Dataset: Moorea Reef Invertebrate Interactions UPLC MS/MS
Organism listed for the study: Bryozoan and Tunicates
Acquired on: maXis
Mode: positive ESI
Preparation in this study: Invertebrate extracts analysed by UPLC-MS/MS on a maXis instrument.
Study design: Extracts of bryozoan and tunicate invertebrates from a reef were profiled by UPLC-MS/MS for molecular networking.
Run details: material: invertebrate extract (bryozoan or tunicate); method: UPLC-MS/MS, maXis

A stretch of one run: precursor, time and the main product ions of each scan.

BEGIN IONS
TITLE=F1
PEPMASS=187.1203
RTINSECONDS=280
98.962 527
105.957 453
106.959 379
112.047 435
134.942 999
152.951 379
159.094 426
171.960 546
174.980 379
175.990 426
END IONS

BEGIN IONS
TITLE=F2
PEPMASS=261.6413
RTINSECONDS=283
154.190 582
162.900 504
182.074 485
198.914 475
204.020 495
218.778 524
226.899 495
235.936 504
236.945 999
253.137 504
END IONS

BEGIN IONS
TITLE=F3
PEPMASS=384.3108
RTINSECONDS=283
115.110 640
123.077 764
199.779 671
237.126 843
249.111 780
294.982 718
299.904 999
307.104 796
309.227 655
321.087 640
END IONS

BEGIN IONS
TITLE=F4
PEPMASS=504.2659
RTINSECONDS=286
295.109 95
296.254 93
322.865 93
371.847 103
380.461 97
388.840 89
406.461 115
483.233 131
486.245 171
504.263 999
END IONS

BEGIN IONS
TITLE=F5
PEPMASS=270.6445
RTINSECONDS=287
106.086 862
157.968 240
165.073 160
175.830 160
177.010 163
212.242 181
231.134 166
254.244 213
256.261 999
261.927 172
END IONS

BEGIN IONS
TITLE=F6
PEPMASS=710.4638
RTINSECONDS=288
120.079 142
157.858 191
255.268 125
369.011 122
436.822 151
437.192 999
438.195 417
478.232 127
563.749 130
619.796 130
END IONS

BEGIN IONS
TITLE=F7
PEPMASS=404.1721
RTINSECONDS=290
132.100 500
233.073 521
237.101 500
300.290 999
301.284 691
333.305 627
343.188 946
344.312 776
358.352 500
359.147 510
END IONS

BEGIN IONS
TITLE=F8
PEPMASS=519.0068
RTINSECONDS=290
221.790 587
225.111 659
359.162 773
374.237 556
377.456 546
438.148 762
498.491 999
499.012 639
507.506 731
517.169 608
END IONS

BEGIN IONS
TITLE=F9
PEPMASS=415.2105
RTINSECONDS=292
76.954 219
81.103 219
81.972 268
116.062 223
119.086 999
120.090 459
163.144 219
321.875 312
338.862 219
369.209 232
END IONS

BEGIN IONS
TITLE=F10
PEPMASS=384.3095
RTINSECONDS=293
164.093 176
166.063 115
192.879 133
197.092 140
218.896 122
250.951 143
269.934 163
299.894 122
359.241 163
384.306 999
END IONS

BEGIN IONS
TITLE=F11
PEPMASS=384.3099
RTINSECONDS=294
228.090 111
232.967 101
260.920 118
263.174 113
276.830 120
296.912 113
341.187 115
375.962 118
377.051 120
384.305 999
END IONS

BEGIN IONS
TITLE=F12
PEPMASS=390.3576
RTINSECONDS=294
116.070 381
149.018 376
256.900 293
284.289 273
311.884 412
317.395 273
320.895 268
328.322 999
352.869 293
390.355 793
END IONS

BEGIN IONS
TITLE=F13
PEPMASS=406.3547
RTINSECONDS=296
132.101 200
176.126 255
190.146 165
219.102 196
300.288 999
300.319 196
344.313 262
345.315 183
353.894 190
406.350 220
END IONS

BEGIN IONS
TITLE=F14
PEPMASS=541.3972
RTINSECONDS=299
102.063 627
184.072 651
368.917 593
381.847 604
392.821 755
404.487 999
418.653 732
446.860 546
451.496 581
462.829 651
END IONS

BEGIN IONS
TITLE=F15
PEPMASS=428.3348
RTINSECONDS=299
93.087 414
215.079 477
261.154 414
264.971 486
281.226 423
285.175 504
356.859 567
359.242 423
394.860 423
428.338 999
END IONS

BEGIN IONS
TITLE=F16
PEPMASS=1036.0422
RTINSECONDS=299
115.035 391
437.199 402
557.128 434
813.168 489
842.606 413
870.758 478
908.755 489
930.669 391
943.985 999
944.988 445
END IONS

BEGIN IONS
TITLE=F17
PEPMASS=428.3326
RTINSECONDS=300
147.116 420
212.981 428
256.256 437
267.102 437
269.135 411
300.893 420
368.896 453
371.164 420
409.208 453
428.333 999
END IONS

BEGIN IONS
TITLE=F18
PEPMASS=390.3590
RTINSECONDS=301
132.101 610
134.060 389
147.119 412
251.134 999
269.141 412
284.293 602
301.290 397
328.319 961
329.326 618
390.356 526
END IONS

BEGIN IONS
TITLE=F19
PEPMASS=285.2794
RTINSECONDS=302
106.086 999
107.082 956
114.031 630
119.085 597
149.011 543
230.261 662
236.915 565
237.101 727
244.260 565
270.284 608
END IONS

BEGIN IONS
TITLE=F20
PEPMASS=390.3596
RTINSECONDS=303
146.118 173
212.931 205
240.297 201
285.305 177
294.173 177
316.881 224
328.324 614
329.322 263
354.876 224
390.357 999
END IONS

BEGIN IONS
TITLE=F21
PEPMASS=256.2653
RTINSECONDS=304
130.998 458
141.126 542
149.050 486
172.987 570
176.894 514
184.203 719
202.212 999
230.931 523
234.938 710
236.944 504
END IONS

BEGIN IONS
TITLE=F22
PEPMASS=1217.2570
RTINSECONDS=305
188.826 70
245.081 85
296.254 999
297.145 48
297.257 210
298.263 96
299.680 77
437.174 75
518.187 77
1019.560 92
END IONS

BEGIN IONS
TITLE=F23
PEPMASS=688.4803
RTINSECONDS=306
184.068 76
200.130 102
262.094 81
274.275 999
275.273 279
296.253 107
297.264 96
437.191 109
460.141 79
484.178 81
END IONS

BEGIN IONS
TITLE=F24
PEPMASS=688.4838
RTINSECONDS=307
111.118 127
151.907 95
193.139 116
273.903 93
274.272 999
275.273 279
341.231 102
341.323 95
518.296 131
621.406 108
END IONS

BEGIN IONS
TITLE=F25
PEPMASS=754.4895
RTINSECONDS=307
186.116 158
296.257 179
324.403 148
340.232 152
340.281 999
341.283 569
383.863 155
437.187 365
636.234 142
668.212 145
END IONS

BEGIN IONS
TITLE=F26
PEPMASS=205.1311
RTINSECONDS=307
129.061 437
134.941 359
138.834 398
138.961 999
146.861 378
147.073 359
156.970 388
158.989 640
174.984 349
189.973 407
END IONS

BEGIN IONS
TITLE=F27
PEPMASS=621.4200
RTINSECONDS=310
227.193 278
254.905 264
326.977 236
378.435 227
429.148 231
444.344 236
449.327 240
524.778 250
579.249 240
621.422 999
END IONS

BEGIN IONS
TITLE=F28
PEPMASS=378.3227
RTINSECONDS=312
132.100 967
182.942 563
224.902 584
235.146 553
284.293 531
286.272 999
288.281 584
290.897 680
295.112 595
378.321 755
END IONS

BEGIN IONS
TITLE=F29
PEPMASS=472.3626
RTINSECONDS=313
107.074 173
135.082 165
159.112 158
184.068 169
235.176 165
315.941 220
383.459 187
419.325 217
454.884 162
472.360 999
END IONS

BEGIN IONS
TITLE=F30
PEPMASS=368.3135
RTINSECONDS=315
141.093 369
147.119 414
204.988 396
211.041 360
226.108 531
269.121 378
322.311 414
328.179 378
330.884 378
368.310 999
END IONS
